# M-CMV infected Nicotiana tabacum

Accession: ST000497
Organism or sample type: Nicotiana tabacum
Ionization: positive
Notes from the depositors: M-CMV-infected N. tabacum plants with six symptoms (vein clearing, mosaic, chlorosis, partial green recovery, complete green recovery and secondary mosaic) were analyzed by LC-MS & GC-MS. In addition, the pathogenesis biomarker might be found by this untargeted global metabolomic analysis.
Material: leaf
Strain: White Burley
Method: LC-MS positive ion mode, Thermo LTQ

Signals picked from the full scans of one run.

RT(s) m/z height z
310 530.7 3.5e4 1
310 780.4 2.6e4 -
310 933.8 2.4e4 -
310 547.8 6.2e4 -
310 496.7 3.7e4 -
310 829.7 3.7e4 -
310 967.1 3.4e4 -
310 220.2 2.2e4 -
310 549.3 2.1e4 -
311 275.2 1.2e5 -
311 457.7 5.6e4 -
311 828.2 3.6e4 -
311 454.6 3.4e4 -
311 409.5 3.3e4 -
311 996.1 3.0e4 -
311 747.9 2.9e4 -
311 400.4 2.6e4 -
311 733.9 2.3e4 -
311 402.2 2.1e4 -
311 401.2 2.0e4 -
311 683.4 1.1e5 1
311 671.2 9.7e4 1
311 245.2 8.8e4 1
311 491.7 5.7e4 -
311 676.8 4.6e4 -
311 698.6 4.2e4 -
311 429.3 3.9e4 -
311 677.5 3.7e4 -
311 532.6 3.5e4 -
311 670.2 3.2e4 -
311 498.6 2.9e4 -
311 500.7 2.4e4 -
311 635.5 2.3e4 -
311 876.8 2.3e4 -
311 627.7 2.2e4 -
311 896.8 2.0e4 -
311 654.7 9.8e4 -
311 480.8 8.4e4 1
311 514.6 8.1e4 -
311 670.9 8.1e4 -
311 355.5 6.8e4 -
311 828.7 5.5e4 -
311 548.4 5.3e4 -
311 404.2 5.2e4 -
311 721.7 4.0e4 1
311 387.3 3.4e4 -
311 464.3 2.8e4 -
311 773.6 2.7e4 -
311 211.3 2.5e4 -
311 795.6 2.4e4 -
311 690.9 2.4e4 -
311 509.6 2.3e4 -
311 631.3 2.3e4 -
311 719.7 2.2e4 -
311 817.4 2.0e4 -
311 675.7 2.0e4 -
312 469.6 9.9e4 -
312 294.2 9.2e4 -
312 370.3 6.1e4 -
312 789.9 3.4e4 -
312 610.4 2.9e4 -
312 503.6 2.8e4 -
312 229.3 2.7e4 -
312 744.5 2.7e4 -
312 405.3 2.7e4 -
312 755.8 2.4e4 -
312 932.5 2.2e4 -
312 863.8 2.2e4 -
312 283.3 2.1e4 -
312 775.8 2.0e4 -
312 510.3 1.1e5 1
312 515.7 1.0e5 -
312 284.0 8.3e4 -
312 516.7 7.2e4 1
312 243.5 6.4e4 -
312 489.6 3.8e4 -
312 260.1 3.6e4 -
312 270.3 3.1e4 -
312 686.9 3.1e4 -
312 536.4 3.0e4 -
312 718.6 2.7e4 -
312 396.4 2.5e4 -
312 891.7 2.4e4 -
312 931.9 2.2e4 -
312 709.8 2.2e4 -
312 767.3 2.1e4 -
313 265.2 8.7e4 -
313 289.3 7.6e4 -
313 266.2 5.9e4 -
313 368.6 5.4e4 -
313 681.7 4.8e4 -
313 281.3 4.4e4 -
313 484.5 3.8e4 -
313 369.6 3.4e4 -
313 716.6 2.8e4 -
313 885.9 2.3e4 -
313 850.8 2.1e4 -
313 830.6 2.1e4 -
313 858.5 2.1e4 -
313 968.5 4.0e4 1
313 728.0 3.9e4 -
313 668.3 3.8e4 -
313 978.5 3.7e4 -
313 977.1 3.3e4 -
313 973.6 3.2e4 -
313 520.7 3.0e4 1
313 975.9 2.7e4 -
313 742.1 2.2e4 -
313 794.5 2.1e4 -
313 924.7 2.0e4 -
313 644.8 6.7e4 -
313 982.7 6.5e4 -
313 286.6 5.0e4 -
313 979.4 4.9e4 -
313 458.1 3.4e4 -
313 972.2 3.1e4 -
313 739.1 2.9e4 -
313 812.6 2.3e4 -
314 727.2 6.9e4 1
314 967.7 2.6e4 -
314 645.5 1.0e5 -
314 990.9 6.1e4 1
314 990.0 4.1e4 -
314 363.4 3.7e4 -
314 550.4 3.2e4 -
314 262.2 2.2e4 -
314 483.6 2.2e4 -
314 364.4 2.2e4 -
315 378.2 1.2e5 1
315 343.4 1.1e5 -
315 382.4 6.5e4 -
315 397.2 4.0e4 -
315 437.5 3.8e4 -
315 769.6 2.9e4 1
315 164.2 2.5e4 -
315 622.6 2.5e4 -
315 880.0 4.5e4 -
315 383.3 4.5e4 -
315 828.9 3.2e4 -
315 904.6 2.8e4 -
315 780.8 2.7e4 1
315 640.4 2.6e4 -
315 857.6 9.4e4 -
315 391.3 5.7e4 -
315 95.2 5.6e4 -
315 299.4 4.5e4 -
315 626.9 3.5e4 -
315 607.4 3.4e4 -
315 628.1 2.9e4 -
315 905.7 2.9e4 -
315 774.2 2.7e4 -
315 908.1 2.6e4 -
315 792.6 2.6e4 -
315 756.6 2.5e4 -
315 939.8 2.4e4 -
315 810.5 2.4e4 -
315 785.6 2.3e4 -
315 836.8 2.3e4 -
315 927.2 2.2e4 -
315 639.3 2.1e4 -
315 805.7 2.0e4 -
315 308.5 2.0e4 -
316 360.3 1.2e5 -
316 234.2 9.1e4 -
316 724.2 7.3e4 -
316 677.5 7.0e4 -
316 236.3 5.9e4 -
316 761.6 5.4e4 1
316 362.3 5.4e4 -
316 683.5 5.0e4 -
316 307.3 3.9e4 -
316 661.2 3.2e4 -
316 881.6 3.1e4 -
316 757.5 2.6e4 -
316 760.7 2.4e4 -
316 540.6 2.2e4 -
316 821.2 2.2e4 -
316 875.8 2.0e4 -
316 671.6 8.9e4 1
316 667.4 8.8e4 1
316 666.3 8.7e4 -
316 682.8 7.1e4 -
317 249.4 9.1e4 1
317 359.5 6.7e4 -
317 673.6 5.2e4 1
317 675.8 4.0e4 -
317 855.7 2.9e4 -
317 866.9 2.4e4 -
317 887.6 2.2e4 -
317 384.3 3.6e4 -
317 159.0 2.9e4 -
317 773.7 2.7e4 -
317 739.5 2.5e4 -
317 788.4 2.3e4 -
317 263.3 2.0e4 -
318 681.9 4.6e4 -
318 261.3 3.8e4 -
318 267.3 2.9e4 -
318 907.6 2.7e4 -
318 389.4 2.7e4 -
